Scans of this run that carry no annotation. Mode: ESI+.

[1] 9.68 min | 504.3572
MZ=235.0498 rel=32
MZ=267.0042 rel=7
MZ=291.1127 rel=89
MZ=292.1128 rel=14
MZ=319.1082 rel=11
MZ=341.2990 rel=8
MZ=347.1757 rel=100
MZ=348.1241 rel=8
MZ=348.1753 rel=24
MZ=365.1846 rel=7
MZ=375.1700 rel=11
MZ=376.1758 rel=7
MZ=403.2388 rel=25
MZ=404.2443 rel=11

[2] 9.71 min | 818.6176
MZ=87.0454 rel=4
MZ=123.0932 rel=4
MZ=133.0893 rel=8
MZ=147.1017 rel=7
MZ=148.1108 rel=6
MZ=184.0720 rel=11
MZ=205.1445 rel=5
MZ=226.9522 rel=5
MZ=251.1169 rel=4
MZ=356.9857 rel=4
MZ=453.2432 rel=4
MZ=481.2793 rel=100
MZ=482.2379 rel=4
MZ=482.2848 rel=28

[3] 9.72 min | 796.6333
MZ=89.0599 rel=15
MZ=133.0839 rel=12
MZ=147.1014 rel=20
MZ=177.1089 rel=10
MZ=184.0693 rel=25
MZ=191.1227 rel=17
MZ=205.1436 rel=17
MZ=337.1116 rel=11
MZ=347.1743 rel=100
MZ=385.2413 rel=9
MZ=403.2352 rel=71
MZ=404.2415 rel=16
MZ=459.3004 rel=48
MZ=460.3015 rel=19

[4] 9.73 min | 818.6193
MZ=103.0752 rel=5
MZ=117.0927 rel=4
MZ=133.0875 rel=4
MZ=145.1259 rel=7
MZ=177.1089 rel=8
MZ=184.0737 rel=27
MZ=191.1249 rel=5
MZ=205.1479 rel=3
MZ=257.1311 rel=3
MZ=425.2408 rel=4
MZ=481.2828 rel=100
MZ=482.2890 rel=18
MZ=483.2855 rel=6
MZ=499.3006 rel=7

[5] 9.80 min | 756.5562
MZ=86.0990 rel=4
MZ=89.0603 rel=5
MZ=103.0774 rel=3
MZ=133.0849 rel=7
MZ=135.0051 rel=2
MZ=184.0728 rel=100
MZ=185.0722 rel=6
MZ=205.1398 rel=5
MZ=267.1191 rel=3
MZ=321.1678 rel=2
MZ=367.1735 rel=2
MZ=497.2667 rel=2
MZ=613.5213 rel=2
MZ=756.5573 rel=89

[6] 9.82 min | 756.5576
MZ=101.0609 rel=1
MZ=111.1133 rel=1
MZ=123.0372 rel=1
MZ=133.0852 rel=1
MZ=135.0044 rel=1
MZ=147.0984 rel=1
MZ=179.1192 rel=1
MZ=180.1029 rel=1
MZ=184.0716 rel=28
MZ=185.0737 rel=2
MZ=191.1265 rel=1
MZ=205.1385 rel=1
MZ=295.1555 rel=1
MZ=756.5538 rel=100

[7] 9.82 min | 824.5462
MZ=101.0561 rel=3
MZ=115.0761 rel=3
MZ=117.0917 rel=3
MZ=133.0849 rel=4
MZ=159.1376 rel=8
MZ=177.1123 rel=3
MZ=184.0736 rel=6
MZ=191.1184 rel=3
MZ=205.1471 rel=2
MZ=213.1039 rel=2
MZ=756.5526 rel=100
MZ=757.5563 rel=47
MZ=758.5532 rel=11
MZ=778.5292 rel=5

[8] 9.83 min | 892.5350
MZ=117.0869 rel=4
MZ=121.0986 rel=4
MZ=123.0770 rel=4
MZ=133.0851 rel=7
MZ=145.1187 rel=4
MZ=147.1028 rel=5
MZ=177.1129 rel=4
MZ=191.1249 rel=5
MZ=205.1487 rel=3
MZ=295.1436 rel=4
MZ=756.5560 rel=100
MZ=757.5546 rel=52
MZ=758.5563 rel=18
MZ=759.5546 rel=4

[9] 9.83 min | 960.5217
MZ=103.0773 rel=6
MZ=131.1127 rel=6
MZ=133.0863 rel=20
MZ=226.9518 rel=16
MZ=239.1623 rel=6
MZ=271.1494 rel=6
MZ=370.0477 rel=6
MZ=511.2824 rel=7
MZ=756.5560 rel=100
MZ=757.5599 rel=26
MZ=758.5673 rel=14
MZ=778.5239 rel=23
MZ=779.5330 rel=6
MZ=846.5418 rel=6

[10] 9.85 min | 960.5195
MZ=158.9619 rel=5
MZ=177.1078 rel=7
MZ=191.0732 rel=7
MZ=195.1286 rel=5
MZ=225.0390 rel=5
MZ=226.9498 rel=15
MZ=296.1118 rel=6
MZ=756.4617 rel=5
MZ=756.5573 rel=100
MZ=757.5619 rel=38
MZ=758.5574 rel=8
MZ=759.5638 rel=5
MZ=778.5496 rel=7
MZ=779.5527 rel=9

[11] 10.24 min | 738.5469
MZ=135.0025 rel=11
MZ=191.1054 rel=3
MZ=193.1270 rel=4
MZ=212.9962 rel=3
MZ=226.9597 rel=5
MZ=241.1319 rel=4
MZ=270.9704 rel=5
MZ=365.2030 rel=4
MZ=411.8868 rel=4
MZ=450.8485 rel=3
MZ=554.4708 rel=4
MZ=572.5255 rel=5
MZ=576.4963 rel=4
MZ=738.5448 rel=100

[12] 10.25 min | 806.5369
MZ=158.9674 rel=6
MZ=159.1391 rel=6
MZ=176.0675 rel=10
MZ=184.0712 rel=42
MZ=185.0843 rel=5
MZ=257.1542 rel=6
MZ=309.1864 rel=5
MZ=511.2690 rel=9
MZ=559.5374 rel=5
MZ=605.5767 rel=6
MZ=738.5518 rel=100
MZ=739.5466 rel=36
MZ=740.5493 rel=8
MZ=761.5556 rel=7

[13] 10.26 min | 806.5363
MZ=89.0606 rel=4
MZ=98.0672 rel=4
MZ=135.0016 rel=5
MZ=146.9798 rel=5
MZ=165.0160 rel=5
MZ=184.0724 rel=33
MZ=260.9435 rel=4
MZ=270.9753 rel=4
MZ=423.7197 rel=4
MZ=738.5458 rel=100
MZ=739.5500 rel=34
MZ=740.5589 rel=13
MZ=751.5424 rel=4
MZ=761.5458 rel=5

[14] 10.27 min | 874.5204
MZ=198.9541 rel=7
MZ=226.9540 rel=6
MZ=281.1388 rel=5
MZ=304.9717 rel=5
MZ=325.1194 rel=5
MZ=339.1424 rel=5
MZ=479.2647 rel=7
MZ=501.2981 rel=6
MZ=533.3820 rel=7
MZ=559.5034 rel=6
MZ=738.3927 rel=5
MZ=738.5492 rel=100
MZ=739.5476 rel=40
MZ=740.5605 rel=10

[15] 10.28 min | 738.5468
MZ=135.0002 rel=1
MZ=139.0677 rel=1
MZ=184.0724 rel=2
MZ=193.1243 rel=1
MZ=195.1000 rel=1
MZ=199.0928 rel=1
MZ=244.9828 rel=1
MZ=270.9803 rel=2
MZ=484.3329 rel=1
MZ=497.2710 rel=1
MZ=498.2569 rel=1
MZ=555.5023 rel=2
MZ=735.5077 rel=1
MZ=738.5450 rel=100

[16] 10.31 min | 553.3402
MZ=137.0981 rel=6
MZ=142.9342 rel=9
MZ=229.0445 rel=7
MZ=237.1029 rel=8
MZ=251.0959 rel=7
MZ=264.2654 rel=7
MZ=267.1187 rel=8
MZ=441.2125 rel=14
MZ=497.2706 rel=54
MZ=498.2542 rel=8
MZ=498.2871 rel=12
MZ=499.2846 rel=8
MZ=550.6273 rel=100
MZ=551.6268 rel=53

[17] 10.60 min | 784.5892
MZ=89.1025 rel=76
MZ=181.1736 rel=80
MZ=184.1619 rel=100
MZ=195.2013 rel=53
MZ=233.0210 rel=76
MZ=234.0137 rel=65
MZ=253.2479 rel=79
MZ=333.3548 rel=58
MZ=475.4944 rel=58
MZ=511.5369 rel=95
MZ=598.7675 rel=84
MZ=601.7994 rel=90
MZ=721.8395 rel=61
MZ=722.8184 rel=54

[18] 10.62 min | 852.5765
MZ=135.0695 rel=7
MZ=147.0501 rel=6
MZ=159.0381 rel=6
MZ=227.0572 rel=13
MZ=245.0904 rel=6
MZ=249.2200 rel=6
MZ=337.2780 rel=6
MZ=391.4006 rel=5
MZ=410.0821 rel=5
MZ=647.5768 rel=5
MZ=784.9569 rel=100
MZ=785.9686 rel=39
MZ=786.9581 rel=7
MZ=807.9592 rel=8

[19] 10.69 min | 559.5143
MZ=123.1005 rel=67
MZ=159.0405 rel=100
MZ=179.1561 rel=66
MZ=181.1680 rel=73
MZ=191.1720 rel=54
MZ=195.1563 rel=91
MZ=237.2216 rel=57
MZ=237.2682 rel=56
MZ=240.0330 rel=66
MZ=351.3264 rel=65
MZ=379.3511 rel=54
MZ=385.3561 rel=58
MZ=499.6686 rel=54
MZ=557.7382 rel=86

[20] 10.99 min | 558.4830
MZ=82.9460 rel=8
MZ=135.0022 rel=9
MZ=175.0326 rel=16
MZ=176.0627 rel=11
MZ=177.0862 rel=13
MZ=181.0850 rel=14
MZ=216.9240 rel=7
MZ=253.1041 rel=9
MZ=275.1423 rel=9
MZ=289.0952 rel=8
MZ=337.1221 rel=9
MZ=353.1559 rel=8
MZ=487.4107 rel=9
MZ=558.4813 rel=100

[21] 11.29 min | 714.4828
MZ=142.9368 rel=18
MZ=164.9199 rel=26
MZ=193.0895 rel=6
MZ=195.1008 rel=5
MZ=197.0755 rel=7
MZ=232.9045 rel=15
MZ=333.1628 rel=5
MZ=357.0833 rel=6
MZ=511.2728 rel=19
MZ=576.4968 rel=29
MZ=577.4991 rel=7
MZ=578.5108 rel=100
MZ=579.5116 rel=29
MZ=580.5192 rel=9

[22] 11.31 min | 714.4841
MZ=142.9437 rel=7
MZ=164.9212 rel=20
MZ=183.1332 rel=6
MZ=217.0807 rel=7
MZ=226.9537 rel=9
MZ=232.9065 rel=16
MZ=237.1098 rel=8
MZ=309.1352 rel=7
MZ=441.2103 rel=7
MZ=511.2778 rel=13
MZ=576.4974 rel=51
MZ=577.4967 rel=31
MZ=578.5096 rel=100
MZ=579.5138 rel=46

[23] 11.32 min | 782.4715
MZ=123.0377 rel=7
MZ=137.0582 rel=12
MZ=158.9634 rel=56
MZ=164.9203 rel=6
MZ=195.0967 rel=6
MZ=226.9526 rel=100
MZ=228.9542 rel=7
MZ=232.9110 rel=8
MZ=300.8916 rel=6
MZ=353.1860 rel=10
MZ=441.3033 rel=6
MZ=442.2689 rel=6
MZ=578.5060 rel=9
MZ=598.4848 rel=8

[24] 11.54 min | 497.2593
MZ=121.0660 rel=16
MZ=123.0442 rel=30
MZ=124.9356 rel=17
MZ=156.9649 rel=35
MZ=158.9630 rel=23
MZ=181.0818 rel=24
MZ=195.0978 rel=28
MZ=209.0755 rel=23
MZ=223.0992 rel=18
MZ=251.1203 rel=13
MZ=253.1075 rel=18
MZ=465.2253 rel=36
MZ=495.2974 rel=22
MZ=497.2621 rel=100

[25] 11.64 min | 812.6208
MZ=103.0792 rel=77
MZ=146.9941 rel=86
MZ=176.0669 rel=61
MZ=177.0883 rel=76
MZ=183.1083 rel=62
MZ=195.1095 rel=100
MZ=263.1891 rel=67
MZ=273.1963 rel=68
MZ=423.2124 rel=65
MZ=433.2889 rel=70
MZ=487.2253 rel=75
MZ=567.3170 rel=72
MZ=725.7358 rel=67
MZ=810.6807 rel=78

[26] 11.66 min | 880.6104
MZ=115.0817 rel=5
MZ=226.9609 rel=7
MZ=233.1924 rel=14
MZ=237.1160 rel=5
MZ=265.1435 rel=5
MZ=353.1524 rel=5
MZ=467.2536 rel=6
MZ=523.2449 rel=5
MZ=812.6490 rel=100
MZ=813.6542 rel=47
MZ=814.6448 rel=14
MZ=815.4255 rel=5
MZ=815.6606 rel=5
MZ=834.6334 rel=6

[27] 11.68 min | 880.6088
MZ=109.1046 rel=3
MZ=233.2017 rel=14
MZ=234.2080 rel=3
MZ=305.1948 rel=4
MZ=337.1564 rel=3
MZ=352.8969 rel=4
MZ=410.2155 rel=4
MZ=812.5508 rel=5
MZ=812.6631 rel=100
MZ=813.5864 rel=4
MZ=813.6611 rel=68
MZ=814.6636 rel=15
MZ=834.6441 rel=4
MZ=835.6489 rel=3

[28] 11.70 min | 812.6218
MZ=109.1115 rel=72
MZ=135.1264 rel=91
MZ=177.0982 rel=56
MZ=223.1420 rel=59
MZ=227.1780 rel=77
MZ=239.1579 rel=58
MZ=351.2308 rel=84
MZ=355.1903 rel=62
MZ=401.2354 rel=58
MZ=477.2492 rel=59
MZ=502.3412 rel=57
MZ=552.3589 rel=63
MZ=753.7640 rel=100
MZ=809.7221 rel=73

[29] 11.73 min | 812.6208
MZ=123.0507 rel=93
MZ=133.1065 rel=68
MZ=135.0171 rel=70
MZ=167.0407 rel=68
MZ=181.1013 rel=100
MZ=235.0949 rel=56
MZ=268.1389 rel=54
MZ=283.1277 rel=59
MZ=287.1015 rel=60
MZ=295.2133 rel=71
MZ=351.1816 rel=57
MZ=498.2857 rel=61
MZ=655.6166 rel=55
MZ=690.3855 rel=60

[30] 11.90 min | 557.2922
MZ=144.0733 rel=59
MZ=179.0944 rel=54
MZ=183.0880 rel=70
MZ=209.1082 rel=100
MZ=237.1464 rel=84
MZ=283.0345 rel=78
MZ=291.1570 rel=59
MZ=329.2064 rel=56

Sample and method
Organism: Mus musculus
Acquired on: maXis 4G
Study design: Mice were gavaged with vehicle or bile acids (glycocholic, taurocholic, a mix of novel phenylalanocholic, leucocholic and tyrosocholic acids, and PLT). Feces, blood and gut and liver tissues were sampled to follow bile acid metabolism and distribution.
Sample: material: colon; treatment: vehicle; extract: methanol-water (7:3)
Dataset: Bile acids gavage experiment
Accession: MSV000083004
